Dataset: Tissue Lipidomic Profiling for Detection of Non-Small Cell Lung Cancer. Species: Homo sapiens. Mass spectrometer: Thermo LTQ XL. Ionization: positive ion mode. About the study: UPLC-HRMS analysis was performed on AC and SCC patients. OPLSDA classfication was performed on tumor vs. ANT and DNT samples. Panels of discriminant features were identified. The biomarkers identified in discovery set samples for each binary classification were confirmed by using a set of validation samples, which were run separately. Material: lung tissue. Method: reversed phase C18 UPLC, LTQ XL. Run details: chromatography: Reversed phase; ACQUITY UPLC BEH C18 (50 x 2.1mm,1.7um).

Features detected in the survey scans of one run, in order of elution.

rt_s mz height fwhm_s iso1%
525 795.6480 1.1e4 16 26
525 768.6579 6.1e3 14 47
525 769.6456 4.9e3 15 35
527 680.5218 1.4e4 12 22
527 771.6260 4.8e3 18 -
527 680.5383 4.8e3 15 52
528 708.5201 8.4e3 11 41
528 794.6685 7.2e3 14 52
528 794.5653 6.8e3 16 47
530 1325.9276 2.4e4 8 74
530 681.5154 9.2e3 12 25
530 664.4524 8.5e3 16 -
530 750.5704 4.7e3 16 -
530 743.6158 4.4e3 20 38
531 1342.9530 5.1e4 7 84
531 812.6302 6.7e3 11 -
532 766.5510 2.9e4 11 -
532 174.1622 2.3e4 24 -
532 680.5480 7.2e3 12 23
532 680.4346 6.0e3 15 45
532 663.5197 4.3e3 7 -
532 767.5645 4.2e3 23 -
532 751.5727 4.2e3 18 -
534 814.5670 1.2e4 18 -
534 658.5590 5.8e3 9 -
534 551.3128 4.7e3 8 -
534 495.2427 4.3e3 14 -
535 747.6041 9.0e3 32 -
535 762.5525 5.4e3 14 -
536 772.6323 7.0e3 16 41
536 594.5875 4.6e3 12 -
538 798.6113 5.5e4 12 26
538 792.5609 6.0e3 18 52
538 752.5755 5.3e3 14 -
538 724.4656 5.1e3 11 47
538 724.6538 4.7e3 19 56
539 724.6328 7.1e3 14 44
539 724.4409 6.5e3 14 42
539 724.6437 6.4e3 18 41
539 799.6273 5.7e3 16 30
540 724.5089 2.6e4 15 39
540 724.5783 2.0e4 5 -
540 719.5926 1.4e4 7 15
540 1496.1339 1.4e4 11 99
540 724.6047 1.2e4 12 45
540 810.6585 7.2e3 5 -
540 773.6284 5.1e3 14 30
540 810.6916 4.2e3 11 -
542 658.5502 5.8e4 14 22
542 725.4742 5.0e3 9 -
542 181.1371 4.7e3 22 -
543 160.8993 1.3e4 11 -
543 161.0107 1.1e4 9 -
544 772.5701 7.1e3 5 -
544 742.5995 4.8e3 14 -
546 724.5674 3.4e4 20 43
546 750.5241 1.4e4 14 51
546 810.6453 1.2e4 20 52
546 724.4985 1.0e4 15 54
546 834.5878 9.0e3 14 41
546 811.6438 7.9e3 15 22
546 834.6469 7.5e3 18 57
546 724.4566 6.7e3 14 42
547 734.5948 5.2e3 5 -
547 163.7900 4.6e3 8 -
547 746.6221 4.2e3 11 -
547 1492.1037 4.1e3 11 114
548 724.5753 1.5e4 9 33
548 750.5794 1.4e4 15 50
548 758.5954 6.7e3 23 -
548 780.5952 5.9e3 22 62
548 750.5102 5.6e3 11 -
548 810.6540 5.1e3 9 -
548 684.5626 4.2e3 16 35
550 674.5208 2.9e4 8 19
550 725.5753 8.7e3 5 -
550 776.5833 5.3e3 9 -
550 1468.1415 4.9e3 14 92
550 751.5226 4.4e3 11 -
550 744.5623 4.3e3 18 50
550 821.6457 4.3e3 9 -
550 244.1933 4.1e3 22 -
551 1494.1523 8.7e3 11 92
551 209.1558 4.4e3 41 -
552 124.0402 5.1e3 39 -
552 704.5298 5.0e3 12 39
554 792.5985 5.2e4 9 32
554 608.5311 2.4e4 9 28
554 798.6219 6.6e3 12 -
554 755.5660 5.7e3 12 -
555 338.3456 1.6e4 19 -
555 225.1513 6.0e3 30 -
555 777.5862 5.8e3 9 -
555 889.6035 4.8e3 14 -
555 720.5731 4.4e3 15 -
557 773.6151 1.0e4 11 -
557 744.6286 1.0e4 18 44
557 227.1669 1.0e4 22 -
557 744.5764 6.3e3 20 47
557 280.1661 5.2e3 12 -
557 205.0879 4.3e3 32 -
558 311.0170 2.2e4 20 -
558 100.7372 6.3e3 7 -
558 716.5664 4.9e3 12 39
559 889.5853 8.7e3 12 47
559 792.6118 7.8e3 7 72
559 195.1248 6.3e3 68 -
559 172.1351 4.9e3 23 -
559 718.5948 4.5e3 8 -
561 171.1511 3.7e4 66 -
561 174.1620 2.3e4 18 -
561 116.1442 1.6e4 19 -
561 538.4999 1.0e4 12 40
561 538.5725 6.5e3 11 50
561 130.1600 6.4e3 18 -
561 141.1147 5.9e3 12 -
562 560.5066 5.1e4 11 26
562 250.9592 2.4e4 18 -
562 863.6410 1.8e4 25 -
562 1098.0363 1.8e4 9 56
562 772.6333 8.2e3 8 -
562 785.6091 7.2e3 15 -
562 746.6207 5.1e3 8 -
562 726.5686 4.4e3 7 -
562 629.5702 4.4e3 9 -
562 608.4867 4.2e3 9 -
563 1098.0218 1.6e4 9 -
563 539.5445 1.2e4 13 26
563 539.5100 9.5e3 12 -
566 737.1832 1.4e4 6 67
566 732.9890 1.4e4 6 -
566 733.9875 1.4e4 6 -
566 412.3118 1.4e4 6 -
566 411.8920 1.3e4 6 -
566 156.2982 6.2e3 7 -
567 796.6245 2.2e4 5 -
567 727.5558 1.9e4 10 -
567 411.6422 1.5e4 6 -
567 411.2233 1.4e4 6 -
567 750.5625 1.1e4 5 -
567 412.0616 1.1e4 6 -
567 752.5791 1.1e4 10 -
568 539.1531 5.4e4 7 39
568 537.8987 5.4e4 7 40
568 1062.7452 4.9e4 9 -
568 1061.0087 4.4e4 9 -
568 1064.4859 4.1e4 9 -
568 539.7820 3.5e4 9 37
568 537.2732 3.5e4 9 38
568 1059.2763 2.9e4 9 -
568 1066.2312 2.6e4 6 -
568 522.9636 2.3e4 9 -
568 1106.4057 2.3e4 9 -
568 554.7919 2.3e4 9 -
568 554.1367 2.2e4 9 -
568 1108.2548 2.2e4 9 -
568 523.5643 2.2e4 9 -
568 1059.9752 1.9e4 7 -
568 1058.2461 1.7e4 7 -
568 540.4117 1.7e4 6 32
568 536.6486 1.6e4 6 33
568 522.3639 1.6e4 6 -
568 555.4482 1.6e4 6 -
568 1104.5609 1.6e4 6 -
568 1061.7099 1.6e4 7 -
568 1110.1087 1.5e4 6 -
568 524.1659 1.5e4 6 -
568 553.4825 1.5e4 6 -
568 519.9195 1.4e4 7 -
568 521.1115 1.4e4 7 -
568 1057.5482 1.3e4 6 -
568 1115.8789 1.3e4 7 -
568 1019.9804 1.3e4 6 -
568 1021.6169 1.1e4 6 -
568 1114.0107 1.1e4 7 -
568 1056.5206 1.1e4 7 -
568 1067.9802 1.1e4 6 -
568 1108.1652 1.1e4 6 -
568 1117.7519 1.0e4 7 -
568 555.4167 1.0e4 6 -
568 522.3930 1.0e4 6 -
568 554.7602 1.0e4 6 -
568 1110.0188 1.0e4 6 -
568 522.9926 1.0e4 6 52
568 1063.4479 9.1e3 6 -
568 1018.3475 8.9e3 6 -
568 555.8410 8.1e3 6 -
568 1105.3058 8.0e3 6 90
568 1103.4643 8.0e3 6 -
568 555.1839 8.0e3 7 -
568 524.5259 7.8e3 6 -
568 521.7946 7.1e3 6 -
568 556.0742 7.1e3 6 -
568 521.7646 7.0e3 6 -
568 1102.7189 6.9e3 6 -
568 556.1056 6.6e3 6 -
568 523.5937 6.5e3 6 128
568 1111.8768 6.5e3 6 -
568 554.1048 6.3e3 6 -
568 1023.2556 6.3e3 6 -
568 1111.9677 5.9e3 5 -
568 524.7683 5.8e3 5 -
568 552.8285 5.8e3 6 -
568 556.4991 5.5e3 6 -
568 1018.4275 5.5e3 6 -
568 1101.6266 5.4e3 6 -
568 554.5276 5.0e3 6 -
568 1107.1525 4.9e3 6 -
570 734.5129 5.3e4 5 45
570 734.4816 3.1e4 6 43
570 780.5927 3.1e4 7 30
570 753.5653 2.7e4 10 -
570 762.5445 1.9e4 7 -
570 734.3687 1.4e4 12 -
570 735.7328 9.0e3 8 -
570 735.7430 8.6e3 8 -
571 603.5399 8.1e3 12 -
571 771.1660 6.3e3 9 -
571 698.6805 4.6e3 9 -
572 699.6075 9.0e3 12 -
572 701.4685 8.9e3 9 -
572 478.3329 8.6e3 8 -
572 772.2407 8.4e3 9 -
572 707.0454 5.0e3 9 -
572 237.2228 4.8e3 9 -
573 712.7343 6.3e4 11 -
573 709.9249 5.6e4 16 -
573 708.9762 5.2e4 16 -
573 731.5899 5.1e4 8 -
573 757.4428 4.6e4 11 53
573 763.7600 4.6e4 11 53
573 707.9825 4.0e4 9 -
573 713.6900 3.7e4 8 -
573 708.0287 3.7e4 11 -
573 686.4014 2.3e4 13 -
573 734.2202 2.3e4 6 -
573 756.3953 2.2e4 7 -
573 790.2368 2.1e4 10 -
573 764.8214 2.1e4 7 -
573 688.2548 2.1e4 10 -
573 738.5425 2.1e4 10 -
573 707.0842 2.0e4 9 -
573 791.2983 2.0e4 10 -
573 689.1173 2.0e4 10 -
573 730.5945 2.0e4 9 -
573 785.7397 2.0e4 10 -
573 734.2843 2.0e4 5 144
573 784.6892 1.9e4 10 -
573 734.8916 1.8e4 9 122
573 707.0353 1.8e4 6 -
573 714.6499 1.7e4 7 -
573 1487.1309 1.5e4 18 -
573 429.4537 1.5e4 9 -
573 685.4987 1.2e4 8 -
573 735.0107 1.1e4 9 79
573 730.6435 1.0e4 8 -
573 734.9675 9.3e3 13 111
573 783.5831 8.8e3 12 -
573 792.4133 8.8e3 8 -
573 757.3873 8.7e3 7 -
573 773.3187 8.0e3 9 -
573 800.2985 7.5e3 9 -
573 755.3503 7.4e3 6 -
574 798.6010 5.0e4 7 26
574 183.7713 4.2e4 7 -
574 102.0913 3.9e4 5 -
574 183.6461 3.7e4 5 -
574 1460.1100 3.5e4 17 93
574 634.5445 3.4e4 12 40
574 734.8059 3.1e4 8 -
574 735.6448 2.7e4 10 -
574 756.5516 2.5e4 8 42
574 283.7561 2.4e4 5 -
574 734.9303 2.4e4 5 57
574 734.2952 2.3e4 5 79
574 735.4564 2.2e4 11 -
574 734.8550 1.9e4 3 63
574 734.8682 1.8e4 10 112
574 734.3271 1.7e4 12 128
574 735.4153 1.7e4 8 -
574 734.9956 1.5e4 8 140
574 760.6920 1.5e4 6 -
574 734.9833 1.5e4 5 -
574 735.1364 1.3e4 13 126
574 734.9202 1.3e4 13 106
574 734.8807 1.3e4 8 175
574 735.1685 1.2e4 8 208
574 735.7233 1.2e4 3 -
574 799.6167 1.1e4 8 -
574 734.1548 1.1e4 10 -
574 734.2413 9.9e3 8 -
575 734.3086 1.5e4 7 -
575 707.1303 1.2e4 10 -
577 734.4657 5.4e4 8 70
577 734.5044 4.7e4 7 54
577 737.5366 3.8e4 13 -
577 686.4461 2.8e4 13 -
577 687.3494 2.8e4 12 -
577 688.2103 2.6e4 12 -
577 734.7762 2.3e4 14 54
577 685.5441 2.2e4 13 -
577 733.5306 2.1e4 10 -
577 734.3311 1.9e4 8 137
577 712.6868 1.8e4 11 -
577 708.0769 1.8e4 18 -
577 709.9719 1.7e4 14 -
577 757.4935 1.5e4 10 -
577 764.7164 1.4e4 10 -
577 686.4904 1.4e4 10 -
577 685.5887 1.3e4 13 -
577 564.5374 1.3e4 9 -
577 709.8293 1.3e4 9 -
577 734.9540 1.2e4 10 129
577 684.6883 1.2e4 9 -
577 710.9207 1.1e4 8 -
577 738.4935 9.6e3 13 -
577 734.1889 9.6e3 13 -
577 735.1485 9.6e3 10 -
577 784.6332 9.5e3 8 -
577 734.2038 9.0e3 8 -
577 738.5661 8.0e3 13 68
577 756.4464 7.7e3 7 -
578 736.5323 4.4e4 17 -
578 184.0751 4.4e4 21 -
578 787.9576 4.3e4 17 -
578 786.9036 4.0e4 15 41
578 790.1830 3.4e4 13 -
578 786.8477 3.3e4 13 -
578 789.1238 3.3e4 13 -
578 785.7957 3.1e4 13 -
578 687.3050 2.8e4 13 -
578 789.0135 2.4e4 16 -
578 763.6564 2.1e4 17 -
578 734.3172 1.8e4 10 124
578 791.2434 1.6e4 13 -
578 815.7125 1.3e4 11 -
578 730.6249 8.4e3 13 -
578 737.5610 5.8e3 14 -
578 729.6362 4.4e3 9 -
578 684.6494 4.1e3 10 -
579 756.4277 6.9e3 14 -
579 764.7963 6.9e3 14 -
579 708.0090 6.3e3 10 -
580 726.5517 5.6e4 7 37
580 734.6634 5.4e4 4 41
580 734.4814 4.8e4 7 27
580 810.5832 4.8e4 10 -
580 735.5181 4.3e4 12 -
580 186.8557 3.5e4 13 -
580 197.2536 2.8e4 10 -
580 734.7183 2.7e4 11 -
580 734.4580 2.3e4 5 -
580 734.7009 2.2e4 5 -
580 734.4082 2.0e4 4 -
580 734.7686 2.0e4 5 -
580 186.9776 1.7e4 11 -
580 734.8433 1.5e4 7 -
580 838.5578 1.4e4 15 -
581 190.1500 3.3e4 7 -
581 709.0238 1.9e4 15 -
581 762.7088 1.8e4 5 -
581 737.4883 1.6e4 15 -
581 780.9146 1.2e4 10 -
581 670.5066 1.2e4 11 -
581 815.7739 1.0e4 14 -
581 784.2141 9.7e3 11 -
581 808.2963 8.6e3 10 -
581 648.1117 8.6e3 10 -
581 765.8060 5.6e3 10 -
581 757.4211 5.3e3 10 -
581 819.1198 5.2e3 8 -
581 707.1113 4.9e3 8 -
581 731.5685 4.9e3 7 -
581 647.2844 4.9e3 8 -
581 692.3755 4.6e3 7 -
581 707.1812 4.6e3 7 -
583 810.6684 3.6e4 10 50
583 761.5407 3.4e4 13 44
583 768.5539 3.3e4 8 -
583 811.6524 2.8e4 5 -
583 761.4475 2.4e4 5 -
583 810.4481 2.4e4 8 -
583 811.7717 2.2e4 12 62
583 809.4507 2.2e4 11 -
583 758.5434 2.2e4 13 -
583 783.1122 2.2e4 15 -
583 692.2512 2.1e4 15 -
583 782.0685 2.1e4 11 -
583 669.6357 2.0e4 12 -
583 711.7329 2.0e4 13 -
583 710.7800 1.8e4 14 -
583 733.6817 1.7e4 16 -
583 808.3548 1.7e4 10 68
583 812.8748 1.6e4 10 73
583 670.4635 1.6e4 10 -
583 816.8845 1.5e4 13 -
583 716.9456 1.5e4 10 -
583 715.0197 1.5e4 10 -
583 668.8112 1.5e4 10 -
583 691.3844 1.5e4 11 -
